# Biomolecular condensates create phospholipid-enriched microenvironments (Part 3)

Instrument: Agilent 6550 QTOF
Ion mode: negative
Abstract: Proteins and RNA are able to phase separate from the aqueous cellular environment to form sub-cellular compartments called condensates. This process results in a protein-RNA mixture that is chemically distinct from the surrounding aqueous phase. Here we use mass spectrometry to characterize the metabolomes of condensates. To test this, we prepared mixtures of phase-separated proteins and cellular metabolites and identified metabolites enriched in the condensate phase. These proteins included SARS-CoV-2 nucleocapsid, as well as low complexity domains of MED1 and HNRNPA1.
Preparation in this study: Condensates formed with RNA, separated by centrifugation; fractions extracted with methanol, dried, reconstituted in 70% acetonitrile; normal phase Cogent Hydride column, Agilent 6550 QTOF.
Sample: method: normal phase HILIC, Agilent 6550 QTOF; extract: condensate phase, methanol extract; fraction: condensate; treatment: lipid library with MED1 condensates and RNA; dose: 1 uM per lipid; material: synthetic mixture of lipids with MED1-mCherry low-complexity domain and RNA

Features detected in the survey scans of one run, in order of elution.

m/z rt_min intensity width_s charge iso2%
270.880 9.19 2.9e4 17 - -
417.033 9.19 2.4e4 16 - -
247.057 9.19 2.4e4 13 - -
454.000 9.19 2.3e4 20 - -
247.940 9.19 2.0e4 23 - -
333.033 9.19 1.6e4 12 - -
276.998 9.19 1.4e4 15 - -
260.089 9.19 1.4e4 9 - -
270.993 9.19 1.3e4 52 - -
434.861 9.19 1.2e4 17 - -
235.923 9.19 1.2e4 22 - -
890.961 9.19 1.1e4 10 - -
202.999 9.19 1.0e4 18 - -
455.010 9.19 1.0e4 27 - -
216.994 9.19 9.6e3 13 - -
204.992 9.19 9.0e3 25 - -
264.019 9.19 7.8e3 14 - -
487.019 9.19 7.2e3 23 - -
236.103 9.19 7.1e3 8 - -
367.214 9.19 7.0e3 5 - -
270.009 9.19 7.0e3 14 - -
481.014 9.19 6.9e3 5 - -
215.013 9.21 3.5e4 23 - -
209.904 9.21 2.8e4 20 - -
350.915 9.21 2.4e4 12 - -
275.050 9.21 2.1e4 16 - -
345.042 9.21 1.8e4 23 - -
287.088 9.21 1.7e4 12 - -
272.887 9.21 1.6e4 19 - -
334.018 9.21 1.5e4 21 - -
290.005 9.21 1.5e4 9 - -
338.010 9.21 1.5e4 18 - -
260.957 9.21 1.4e4 23 - -
227.037 9.21 1.4e4 7 - -
258.921 9.21 1.2e4 18 - -
288.949 9.21 1.2e4 21 - -
335.901 9.21 1.2e4 6 - -
176.998 9.21 1.2e4 6 - -
474.842 9.21 1.2e4 5 - -
343.013 9.21 1.2e4 23 - -
306.908 9.21 1.1e4 21 - -
396.865 9.21 1.1e4 5 - -
34.968 9.21 1.0e4 8 - -
324.918 9.21 1.0e4 16 - -
255.884 9.21 9.0e3 8 - -
266.024 9.21 9.0e3 24 - -
338.897 9.21 8.9e3 6 - -
215.066 9.21 8.8e3 9 - -
346.016 9.21 8.6e3 5 - -
138.020 9.21 8.2e3 25 - -
366.867 9.21 8.0e3 8 - -
250.010 9.21 8.0e3 5 - -
349.921 9.21 7.8e3 5 - -
248.024 9.21 7.3e3 21 - -
313.063 9.22 3.8e4 12 - -
483.135 9.22 3.7e4 9 1 -
312.900 9.22 3.6e4 22 - -
331.026 9.22 3.0e4 8 - -
430.835 9.22 1.9e4 6 - -
493.078 9.22 1.6e4 17 - -
352.858 9.22 1.4e4 8 - -
192.907 9.22 1.2e4 19 - -
183.003 9.22 1.2e4 24 - -
467.141 9.22 1.0e4 7 - -
620.928 9.22 1.0e4 7 - -
497.153 9.22 1.0e4 7 - -
269.213 9.22 7.9e3 5 - -
268.014 9.22 7.4e3 8 - -
215.128 9.22 5.9e3 11 - -
405.158 9.24 3.7e4 37 1 -
208.934 9.24 2.0e4 8 - -
116.036 9.24 1.4e4 25 - -
353.211 9.24 1.2e4 10 - -
388.025 9.24 8.8e3 23 - -
229.073 9.27 1.6e4 8 - -
653.107 9.34 3.0e4 8 - -
1120.516 9.42 3.3e4 5 - -
407.025 9.42 2.5e4 28 - -
384.689 9.49 3.4e4 7 - -
589.160 9.51 3.5e4 8 - -
399.694 9.54 2.7e4 6 - -
269.248 9.57 2.6e4 36 - -
133.014 9.57 2.4e4 16 - -
284.268 9.57 2.2e4 13 - -
404.024 9.57 2.1e4 9 - -
176.935 9.59 2.7e4 10 - -
344.039 9.59 2.5e4 11 - -
162.983 9.59 2.2e4 36 - -
344.000 9.61 4.1e4 17 - -
186.974 9.61 2.7e4 14 - -
94.994 9.61 2.5e4 13 - -
141.017 9.61 2.1e4 12 - -
138.986 9.61 2.1e4 13 - -
94.981 9.61 2.0e4 13 - -
379.252 9.61 1.7e4 8 - -
605.156 9.62 4.1e4 7 - -
619.171 9.62 3.4e4 10 - -
252.915 9.62 2.8e4 13 - -
131.035 9.62 2.7e4 18 - -
387.023 9.62 2.4e4 12 - -
241.217 9.62 2.0e4 12 - -
341.004 9.62 1.8e4 7 - -
369.059 9.64 4.1e4 10 - -
170.083 9.64 2.6e4 11 - -
323.022 9.64 2.4e4 10 - -
123.044 9.64 2.2e4 6 - -
293.892 9.64 2.0e4 7 - -
175.938 9.64 1.9e4 9 - -
247.094 9.65 3.3e4 12 - -
154.948 9.65 2.2e4 12 - -
190.035 9.65 2.0e4 9 - -
256.236 9.65 2.0e4 12 - -
316.043 9.65 1.9e4 6 - -
253.003 9.65 1.8e4 8 - -
277.181 9.67 2.9e4 18 - -
373.009 9.67 2.8e4 12 - -
333.036 9.67 2.2e4 7 - -
207.139 9.67 2.1e4 15 - -
199.171 9.67 1.9e4 8 - -
168.991 9.67 1.5e4 4 - -
203.067 9.69 4.4e4 23 - -
185.057 9.70 2.1e4 11 - -
350.065 9.75 4.1e4 13 - -
144.547 9.75 3.2e4 13 - -
288.293 9.80 2.9e4 10 - -
634.126 9.85 3.1e4 6 - -
635.113 9.87 3.2e4 7 - -
220.989 9.89 1.6e4 11 - -
390.068 9.90 3.1e4 8 - -
358.021 9.90 2.6e4 8 - -
138.986 9.90 2.0e4 14 - -
384.078 9.90 2.0e4 11 - -
392.213 9.90 1.9e4 5 - -
74.025 9.92 2.2e4 9 - -
241.217 9.92 1.9e4 14 - -
252.915 9.92 1.3e4 4 - -
169.017 9.94 3.5e4 153 - -
157.123 9.94 2.3e4 13 - -
94.994 9.94 2.1e4 13 - -
61.988 9.94 2.1e4 13 - -
249.024 9.95 3.2e4 5 - -
365.063 9.95 2.9e4 15 - -
465.035 9.95 2.1e4 8 - -
98.965 9.97 3.8e4 11 - -
447.029 9.97 3.6e4 13 - -
288.998 9.97 2.7e4 11 - -
94.981 9.97 2.1e4 15 - -
199.170 9.97 1.9e4 12 - -
133.014 9.97 1.8e4 13 - -
253.001 9.97 1.7e4 11 - -
407.020 9.97 1.6e4 11 - -
118.993 9.97 1.5e4 9 - -
252.015 9.98 3.6e4 36 - -
277.181 9.98 2.9e4 17 - -
284.268 9.98 2.3e4 13 - -
256.236 9.98 2.0e4 13 - -
132.031 9.98 1.7e4 9 - -
127.077 9.98 1.7e4 12 - -
351.220 9.98 1.5e4 10 - -
327.081 10.00 4.0e4 14 - -
170.083 10.00 3.0e4 13 - -
174.041 10.00 2.7e4 33 - -
234.158 10.00 2.6e4 39 - -
251.129 10.00 2.6e4 37 - -
154.948 10.00 2.2e4 14 - -
303.177 10.00 1.8e4 7 - -
156.003 10.00 1.7e4 11 - -
168.991 10.00 1.7e4 11 - -
274.076 10.00 1.7e4 12 - -
405.158 10.00 1.7e4 8 - -
194.990 10.00 1.6e4 8 - -
173.958 10.00 1.4e4 8 - -
293.891 10.02 2.0e4 10 - -
387.024 10.02 1.8e4 11 - -
294.890 10.02 1.7e4 5 - -
379.251 10.02 1.6e4 10 - -
342.020 10.02 1.5e4 10 - -
186.974 10.04 2.9e4 16 - -
190.035 10.04 2.1e4 12 - -
347.002 10.04 2.1e4 13 - -
433.013 10.04 1.9e4 11 - -
373.010 10.05 2.8e4 16 - -
131.035 10.05 2.6e4 14 - -
207.139 10.05 2.3e4 16 - -
141.017 10.05 2.0e4 13 - -
615.118 10.10 4.2e4 6 - -
333.039 10.13 4.5e4 28 - -
391.053 10.13 4.0e4 16 - -
352.050 10.13 2.8e4 9 - -
156.023 10.30 3.9e4 6 - -
1034.991 10.38 4.5e4 12 - -
145.540 10.38 3.6e4 26 - -
262.069 10.40 4.2e4 5 - -
261.073 10.40 4.1e4 6 - -
215.067 10.40 4.0e4 9 - -
392.010 10.40 3.9e4 5 - -
96.960 10.40 3.7e4 4 - -
130.944 10.40 3.7e4 4 - -
335.047 10.40 3.4e4 4 - -
117.020 10.41 4.1e4 7 - -
262.910 11.03 4.5e4 16 - -
322.877 11.03 3.7e4 15 - -
242.904 11.03 3.6e4 17 - -
96.976 11.03 3.6e4 54 - -
318.885 11.03 3.4e4 16 - -
260.914 11.03 1.9e4 10 - -
264.907 11.04 2.5e4 18 - -
382.843 11.04 2.0e4 4 - -
182.938 11.06 1.8e4 9 - -
185.057 11.08 2.7e4 7 - -
564.794 11.08 2.3e4 12 - -
244.954 11.08 2.2e4 13 - -
141.067 11.09 3.3e4 9 - -
181.940 11.09 2.0e4 13 - -
174.953 11.11 3.8e4 63 - -
424.854 11.11 2.5e4 16 - -
226.944 11.13 1.8e4 14 - -
482.825 11.16 3.3e4 21 - -
480.829 11.16 2.3e4 15 - -
484.822 11.16 1.9e4 13 - -
285.914 11.19 2.7e4 21 - -
99.009 11.21 2.1e4 22 - -
282.919 11.24 3.8e4 27 - -
175.073 11.24 3.2e4 7 - -
344.881 11.24 3.0e4 24 - -
283.918 11.24 2.8e4 21 - -
224.948 11.24 2.2e4 16 - -
156.998 11.26 3.2e4 47 - -
141.017 11.28 3.2e4 54 - -
234.158 11.28 2.1e4 20 - -
239.129 11.28 2.0e4 13 - -
342.886 11.31 4.2e4 27 - -
323.186 11.36 2.0e4 22 - -
117.019 11.38 4.3e4 150 - -
61.988 11.38 2.6e4 20 - -
561.032 11.38 2.4e4 15 - -
185.082 11.39 2.3e4 31 - -
85.008 11.41 2.2e4 15 - -
417.064 11.42 2.5e4 37 - -
222.952 11.44 2.5e4 12 - -
142.980 11.49 4.0e4 56 - -
144.990 11.51 2.7e4 41 - -
162.984 11.51 2.4e4 28 - -
289.268 11.54 3.9e4 8 - -
919.228 11.54 2.8e4 74 - -
203.946 11.62 3.8e4 70 - -
115.921 11.69 3.6e4 120 - -
130.945 11.74 2.4e4 13 - -
428.169 11.76 3.2e4 5 - -
200.950 11.80 3.5e4 69 - -
193.087 11.85 2.8e4 63 - -
323.186 11.95 2.4e4 21 - -
392.010 11.97 2.6e4 23 - -
123.044 12.19 2.6e4 13 - -
261.073 12.57 2.5e4 33 - -
392.011 12.65 2.7e4 44 - -
333.039 12.85 4.5e4 277 - -
310.174 13.00 2.3e4 8 - -
310.174 13.28 2.5e4 18 - -
370.062 13.28 2.3e4 14 - -
313.065 13.69 2.5e4 11 - -
193.087 13.82 2.8e4 124 - -
340.000 13.87 3.8e4 269 - -
207.139 14.47 3.0e4 56 - -
117.019 14.47 3.0e4 145 - -
261.073 14.96 2.8e4 26 - -
138.987 15.05 2.8e4 34 - -
185.082 15.16 2.9e4 54 - -
491.045 15.26 4.1e4 216 - -
607.132 15.51 3.1e4 127 - -
487.050 15.72 3.0e4 116 - -
316.044 15.74 3.4e4 197 - -
185.082 15.74 2.8e4 19 - -
185.082 15.89 2.6e4 13 - -
288.950 16.16 3.8e4 247 - -
484.880 16.42 2.7e4 33 - -
283.264 16.44 2.6e4 14 - -
185.082 16.54 2.8e4 7 - -
289.521 16.82 2.6e4 8 - -
272.937 16.93 3.0e4 71 - -
261.073 17.03 2.6e4 28 - -
123.044 17.08 3.0e4 51 - -
340.000 17.28 2.3e4 23 - -
161.021 17.31 8.3e3 13 - -
405.159 17.33 2.9e4 22 1 -
311.176 17.33 1.3e4 18 - -
419.174 17.33 1.1e4 23 - -
364.929 17.33 1.1e4 27 - -
272.088 17.33 8.4e3 10 - -
453.998 17.35 1.9e4 17 - -
170.083 17.35 1.6e4 18 - -
174.041 17.35 9.8e3 10 - -
379.252 17.35 7.3e3 22 - -
327.181 17.35 6.1e3 14 - -
304.115 17.36 8.9e3 10 - -
186.085 17.36 7.8e3 23 - -
326.030 17.36 7.1e3 14 - -
219.488 17.36 6.4e3 12 - -
337.900 17.36 6.0e3 10 - -
168.989 17.38 1.3e4 27 - -
325.168 17.38 1.3e4 25 - -
297.280 17.38 5.4e3 21 - -
543.967 17.40 1.2e4 41 - -
227.092 17.40 1.0e4 19 - -
468.014 17.40 9.7e3 14 - -
127.076 17.41 2.5e4 23 - -
116.928 17.41 2.1e4 24 - -
227.040 17.41 6.3e3 32 - -
389.164 17.41 6.1e3 10 - -
234.005 17.41 5.6e3 9 - -
308.998 17.41 4.9e3 11 - -
192.992 17.41 4.7e3 17 - -
257.139 17.43 1.0e4 25 - -
277.145 17.43 7.8e3 18 - -
75.009 17.43 7.5e3 14 - -
209.934 17.43 7.1e3 7 - -
139.997 17.43 5.4e3 10 - -
129.092 17.43 5.4e3 21 - -
235.004 17.43 5.2e3 10 - -
283.118 17.43 4.7e3 11 - -
360.043 17.43 4.4e3 9 - -
175.955 17.43 3.9e3 8 - -
414.885 17.43 3.8e3 10 - -
210.932 17.45 2.2e4 16 - -
73.029 17.45 1.5e4 21 - -
481.155 17.45 1.0e4 16 - -
295.156 17.45 8.6e3 32 - -
100.934 17.45 8.4e3 38 - -
279.196 17.45 8.0e3 48 - -
256.236 17.45 7.8e3 101 - -
129.019 17.45 6.4e3 23 - -
224.948 17.45 4.7e3 11 - -
272.994 17.45 4.6e3 8 - -
281.174 17.45 4.2e3 13 - -
169.964 17.45 3.9e3 8 - -
103.004 17.46 4.1e4 17 - -
467.140 17.46 3.4e4 15 1 16
283.264 17.46 2.8e4 149 - -
497.151 17.46 2.7e4 21 1 18
235.953 17.46 2.3e4 17 - -
359.046 17.46 2.1e4 21 - -
286.912 17.46 2.0e4 14 - -
561.113 17.46 1.2e4 16 1 -
156.946 17.46 7.7e3 28 - -
159.066 17.46 7.0e3 25 - -
311.902 17.46 6.3e3 16 - -
437.023 17.46 5.3e3 12 - -
179.071 17.46 4.8e3 15 - -
230.988 17.46 4.0e3 8 - -
511.167 17.46 3.7e3 6 - -
276.969 17.48 2.7e4 16 - -
293.891 17.48 8.6e3 20 - -
130.994 17.48 7.2e3 29 - -
312.900 17.48 6.7e3 13 - -
34.968 17.48 6.4e3 14 - -
545.117 17.48 6.3e3 12 - -
252.095 17.48 4.0e3 7 - -
194.939 17.48 3.9e3 6 - -
286.951 17.50 1.0e4 39 - -
288.909 17.50 1.0e4 13 - -
143.072 17.50 6.6e3 21 - -
415.109 17.50 6.5e3 19 - -
281.069 17.50 5.2e3 11 - -
176.954 17.50 5.1e3 12 - -
373.062 17.50 4.8e3 15 - -
324.921 17.50 4.6e3 10 - -
429.124 17.50 4.5e3 7 - -
225.019 17.50 4.1e3 8 - -
543.101 17.50 3.9e3 6 - -
370.869 17.51 1.4e4 25 1 -
354.946 17.51 1.2e4 15 - -
294.890 17.51 6.3e3 15 - -
294.981 17.51 6.1e3 19 - -
315.930 17.51 6.1e3 15 - -
268.980 17.51 5.3e3 10 - -
300.928 17.51 4.4e3 9 - -
164.986 17.51 4.3e3 7 - -
151.077 17.51 4.0e3 8 - -
310.902 17.53 2.8e4 33 - -
461.964 17.53 2.7e4 40 - -
313.931 17.53 2.4e4 16 - -
391.908 17.53 6.7e3 11 - -
374.894 17.53 3.8e3 8 - -
368.963 17.55 6.9e3 13 - -
327.946 17.55 6.6e3 16 - -
199.009 17.55 4.4e3 9 - -
303.009 17.55 4.3e3 7 - -
72.993 17.56 6.7e3 20 - -
306.908 17.56 4.3e3 10 - -
120.960 17.58 6.6e3 37 - -
211.097 17.58 5.8e3 12 - -
185.155 17.58 5.8e3 11 - -
234.978 17.58 4.8e3 15 - -
235.098 17.58 4.5e3 11 - -
96.977 17.59 3.1e4 124 - -
157.088 17.59 5.5e3 18 - -
140.205 17.59 3.9e3 8 - -
182.985 17.61 5.9e3 7 - -
369.192 17.61 5.5e3 19 - -
1035.994 17.61 4.8e3 16 - -
